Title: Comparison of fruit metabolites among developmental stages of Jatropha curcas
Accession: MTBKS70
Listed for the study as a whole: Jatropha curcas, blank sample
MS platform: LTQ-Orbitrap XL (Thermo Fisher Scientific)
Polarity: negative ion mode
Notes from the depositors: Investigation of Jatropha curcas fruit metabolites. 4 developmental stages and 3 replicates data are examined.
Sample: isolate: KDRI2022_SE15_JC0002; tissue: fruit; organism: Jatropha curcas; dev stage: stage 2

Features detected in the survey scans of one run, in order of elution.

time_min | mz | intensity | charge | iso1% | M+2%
14.45 | 411.012 | 3.0e5 | - | - | -
14.45 | 1229.102 | 2.0e5 | 1 | 47 | -
14.45 | 175.061 | 1.4e5 | - | - | -
14.48 | 411.008 | 1.9e5 | - | - | -
14.50 | 531.134 | 4.1e5 | 1 | 26 | -
14.50 | 287.088 | 1.7e5 | - | - | -
14.50 | 355.103 | 1.4e5 | - | - | -
14.53 | 991.088 | 1.2e5 | - | - | -
14.56 | 865.196 | 1.6e5 | 1 | 51 | -
14.56 | 197.045 | 1.3e5 | - | - | -
14.59 | 229.071 | 4.2e5 | 1 | 11 | -
14.59 | 117.056 | 2.7e5 | - | - | -
14.59 | 173.045 | 1.7e5 | - | - | -
14.59 | 836.216 | 1.1e5 | - | - | -
14.59 | 551.560 | 1.1e5 | - | - | -
14.62 | 413.203 | 2.7e5 | - | - | -
14.62 | 405.103 | 2.1e5 | - | - | -
14.62 | 323.134 | 1.6e5 | - | - | -
14.62 | 523.084 | 1.2e5 | - | - | -
14.62 | 588.250 | 1.0e5 | - | - | -
14.65 | 164.071 | 3.6e5 | - | - | -
14.65 | 380.155 | 2.6e5 | - | - | -
14.65 | 261.097 | 1.9e5 | - | - | -
14.65 | 428.145 | 1.2e5 | - | - | -
14.65 | 305.087 | 1.1e5 | - | - | -
14.65 | 654.196 | 1.1e5 | - | - | -
14.65 | 309.118 | 1.1e5 | - | - | -
14.65 | 210.077 | 1.1e5 | - | - | -
14.68 | 345.082 | 3.4e5 | 1 | 14 | -
14.68 | 499.144 | 3.1e5 | 1 | 19 | -
14.71 | 304.112 | 2.1e5 | - | - | -
14.71 | 503.103 | 1.2e5 | - | - | -
14.74 | 407.024 | 3.5e5 | - | - | -
14.74 | 366.130 | 1.3e5 | - | - | -
14.77 | 175.061 | 7.5e5 | - | - | -
14.77 | 291.108 | 5.4e5 | - | - | -
14.77 | 497.056 | 1.3e5 | - | - | -
14.80 | 399.024 | 2.2e5 | - | - | -
14.80 | 524.169 | 1.4e5 | - | - | -
14.83 | 1320.650 | 1.0e5 | - | - | -
14.86 | 279.108 | 1.5e5 | - | - | -
14.86 | 519.154 | 1.5e5 | - | - | -
14.86 | 350.109 | 1.3e5 | - | - | -
14.88 | 219.965 | 4.3e5 | 1 | 8 | -
14.88 | 473.224 | 2.0e5 | - | - | -
14.91 | 357.045 | 2.8e5 | - | - | -
14.91 | 371.097 | 1.4e5 | - | - | -
14.91 | 438.051 | 1.4e5 | - | - | -
14.94 | 528.164 | 4.0e5 | 1 | 31 | -
14.94 | 442.924 | 2.6e5 | - | - | -
14.94 | 724.164 | 1.6e5 | 1 | 34 | -
14.94 | 344.098 | 1.6e5 | - | - | -
14.94 | 510.153 | 1.3e5 | - | - | -
14.94 | 382.099 | 1.2e5 | - | - | -
14.94 | 189.040 | 1.0e5 | - | - | -
14.94 | 208.063 | 1.0e5 | - | - | -
14.97 | 217.119 | 9.9e5 | - | - | -
14.97 | 365.014 | 8.8e5 | 1 | 16 | -
14.97 | 215.032 | 2.0e5 | - | - | -
14.97 | 411.032 | 1.7e5 | - | - | -
14.97 | 112.985 | 1.1e5 | - | - | -
15.00 | 566.227 | 1.5e5 | - | - | -
15.00 | 225.065 | 1.0e5 | - | - | -
15.03 | 813.076 | 5.2e5 | 1 | 36 | 13
15.03 | 756.191 | 1.5e5 | - | - | -
15.03 | 287.040 | 1.0e5 | - | - | -
15.06 | 1036.181 | 1.8e5 | 1 | 57 | -
15.06 | 865.295 | 1.2e5 | - | - | -
15.09 | 438.071 | 8.8e5 | 1 | 20 | 63
15.09 | 254.079 | 5.0e5 | - | - | -
15.09 | 281.098 | 3.7e5 | - | - | -
15.09 | 398.166 | 3.6e5 | - | - | -
15.09 | 146.082 | 3.3e5 | - | - | -
15.09 | 244.130 | 2.7e5 | - | - | -
15.09 | 264.108 | 2.6e5 | - | - | -
15.09 | 256.076 | 1.8e5 | - | - | -
15.09 | 528.228 | 1.7e5 | - | - | -
15.09 | 594.166 | 1.5e5 | - | - | -
15.12 | 309.118 | 8.3e5 | 1 | 14 | -
15.12 | 301.056 | 3.3e5 | 1 | 9 | -
15.12 | 161.082 | 2.8e5 | - | - | -
15.18 | 401.108 | 6.2e5 | 1 | 16 | -
15.18 | 279.108 | 3.7e5 | - | - | -
15.18 | 550.176 | 1.4e5 | - | - | -
15.18 | 245.114 | 1.1e5 | - | - | -
15.21 | 367.043 | 4.0e5 | 1 | 17 | 35
15.21 | 258.145 | 2.9e5 | - | - | -
15.21 | 1049.287 | 1.4e5 | - | - | -
15.24 | 680.174 | 8.5e5 | 1 | 36 | -
15.24 | 377.071 | 6.8e5 | 1 | 11 | -
15.24 | 551.035 | 3.8e5 | 1 | 26 | 58
15.24 | 663.140 | 2.4e5 | - | - | -
15.24 | 394.062 | 2.3e5 | - | - | -
15.24 | 147.030 | 1.0e5 | - | - | -
15.27 | 797.176 | 9.8e5 | 1 | 38 | 12
15.27 | 519.053 | 1.5e5 | - | - | -
15.27 | 592.159 | 1.3e5 | - | - | -
15.27 | 843.181 | 1.3e5 | - | - | -
15.30 | 617.113 | 6.5e5 | 1 | 30 | -
15.30 | 645.129 | 3.2e5 | 1 | 27 | -
15.36 | 373.113 | 3.5e5 | - | - | -
15.36 | 727.192 | 1.7e5 | - | - | -
15.36 | 276.998 | 1.2e5 | - | - | -
15.39 | 341.090 | 7.1e5 | 1 | 18 | -
15.42 | 261.007 | 4.9e5 | - | - | -
15.42 | 377.108 | 3.8e5 | - | - | -
15.42 | 331.103 | 1.0e5 | - | - | -
15.45 | 231.134 | 2.2e5 | - | - | -
15.45 | 507.098 | 1.8e5 | - | - | -
15.45 | 833.067 | 1.8e5 | - | - | -
15.45 | 353.000 | 1.0e5 | - | - | -
15.47 | 311.097 | 3.6e5 | - | - | -
15.47 | 263.076 | 2.9e5 | - | - | -
15.47 | 201.124 | 2.9e5 | - | - | -
15.47 | 961.360 | 2.6e5 | 1 | 40 | -
15.47 | 351.003 | 2.2e5 | - | - | -
15.47 | 745.429 | 2.0e5 | - | - | -
15.47 | 613.175 | 1.8e5 | - | - | -
15.47 | 187.108 | 1.3e5 | - | - | -
15.47 | 659.181 | 1.0e5 | - | - | -
15.50 | 480.143 | 9.3e5 | 1 | 22 | -
15.53 | 325.056 | 5.6e5 | 1 | 15 | -
15.56 | 445.097 | 8.8e5 | 1 | 21 | -
15.56 | 478.127 | 7.8e5 | 1 | 18 | 3
15.56 | 175.024 | 3.8e5 | - | - | -
15.56 | 348.988 | 2.6e5 | - | - | -
15.56 | 743.202 | 2.0e5 | 1 | 36 | -
15.56 | 259.045 | 1.6e5 | - | - | -
15.56 | 350.985 | 1.4e5 | - | - | -
15.56 | 309.082 | 1.2e5 | - | - | -
15.56 | 824.080 | 1.2e5 | 2 | 56 | -
15.56 | 959.345 | 1.1e5 | - | - | -
15.59 | 662.164 | 7.4e5 | 1 | 29 | -
15.59 | 813.076 | 5.6e5 | 1 | 39 | 12
15.59 | 627.118 | 2.0e5 | 1 | 28 | -
15.59 | 527.066 | 1.6e5 | - | - | -
15.59 | 1180.197 | 1.1e5 | 1 | 76 | -
15.59 | 609.108 | 1.1e5 | - | - | -
15.62 | 349.032 | 4.5e5 | 1 | 17 | 29
15.62 | 376.051 | 3.3e5 | 1 | 15 | -
15.62 | 533.024 | 3.0e5 | 1 | 26 | 64
15.62 | 359.061 | 2.6e5 | - | - | -
15.62 | 615.118 | 1.9e5 | - | - | -
15.62 | 447.076 | 9.9e4 | - | - | -
15.65 | 519.053 | 2.3e5 | - | - | -
15.65 | 401.021 | 1.8e5 | - | - | -
15.65 | 168.006 | 1.4e5 | - | - | -
15.65 | 703.045 | 1.0e5 | - | - | -
15.68 | 832.185 | 1.5e5 | 1 | 36 | -
15.68 | 529.082 | 1.1e5 | - | - | -
15.71 | 1166.180 | 1.4e5 | - | - | -
15.71 | 161.082 | 1.4e5 | - | - | -
15.71 | 375.092 | 1.0e5 | - | - | -
15.74 | 245.114 | 2.6e5 | - | - | -
15.74 | 582.189 | 1.4e5 | - | - | -
15.74 | 441.930 | 1.0e5 | - | - | -
15.77 | 221.962 | 2.5e5 | - | - | -
15.77 | 373.172 | 1.4e5 | - | - | -
15.77 | 702.169 | 1.1e5 | - | - | -
15.77 | 296.040 | 1.1e5 | - | - | -
15.80 | 259.129 | 5.6e5 | - | - | -
15.80 | 962.496 | 1.8e5 | - | - | -
15.80 | 164.950 | 1.6e5 | - | - | -
15.83 | 654.174 | 5.3e5 | 1 | 32 | -
15.83 | 305.066 | 2.9e5 | - | - | -
15.83 | 525.034 | 2.7e5 | 1 | 27 | 61
15.83 | 591.097 | 2.3e5 | - | - | -
15.83 | 189.076 | 1.6e5 | - | - | -
15.83 | 341.042 | 1.4e5 | - | - | -
15.86 | 133.014 | 7.0e5 | 1 | 4 | -
15.86 | 510.153 | 1.3e5 | - | - | -
15.89 | 440.927 | 5.7e5 | - | - | -
15.89 | 1145.683 | 5.5e5 | - | - | -
15.89 | 222.956 | 4.6e5 | - | - | -
15.89 | 325.056 | 3.0e5 | - | - | -
15.89 | 634.132 | 2.6e5 | 1 | 35 | -
15.89 | 571.070 | 1.6e5 | - | - | -
15.89 | 451.123 | 1.4e5 | - | - | -
15.89 | 572.064 | 1.1e5 | - | - | -
15.89 | 1027.248 | 1.0e5 | 1 | 68 | -
15.92 | 697.210 | 9.7e5 | 1 | 34 | -
15.92 | 1178.427 | 4.2e5 | 1 | 58 | 24
15.92 | 1448.786 | 1.8e5 | - | - | -
15.95 | 875.324 | 8.7e5 | 1 | 38 | -
15.95 | 659.392 | 5.6e5 | 1 | 37 | -
15.95 | 344.182 | 2.5e5 | - | - | -
15.95 | 631.128 | 1.3e5 | 1 | 33 | -
15.95 | 949.185 | 1.3e5 | - | - | -
15.98 | 568.070 | 1.0e6 | - | - | -
15.98 | 315.071 | 7.2e5 | 1 | 12 | -
15.98 | 1146.687 | 3.9e5 | - | - | -
15.98 | 384.078 | 2.4e5 | - | - | -
15.98 | 473.128 | 9.9e4 | - | - | -
16.01 | 264.967 | 6.7e5 | - | - | -
16.01 | 438.930 | 4.6e5 | - | - | -
16.01 | 266.964 | 4.2e5 | - | - | -
16.01 | 527.066 | 2.6e5 | 1 | 28 | -
16.01 | 781.050 | 2.5e5 | - | - | -
16.01 | 395.110 | 1.9e5 | - | - | -
16.01 | 679.076 | 1.4e5 | - | - | -
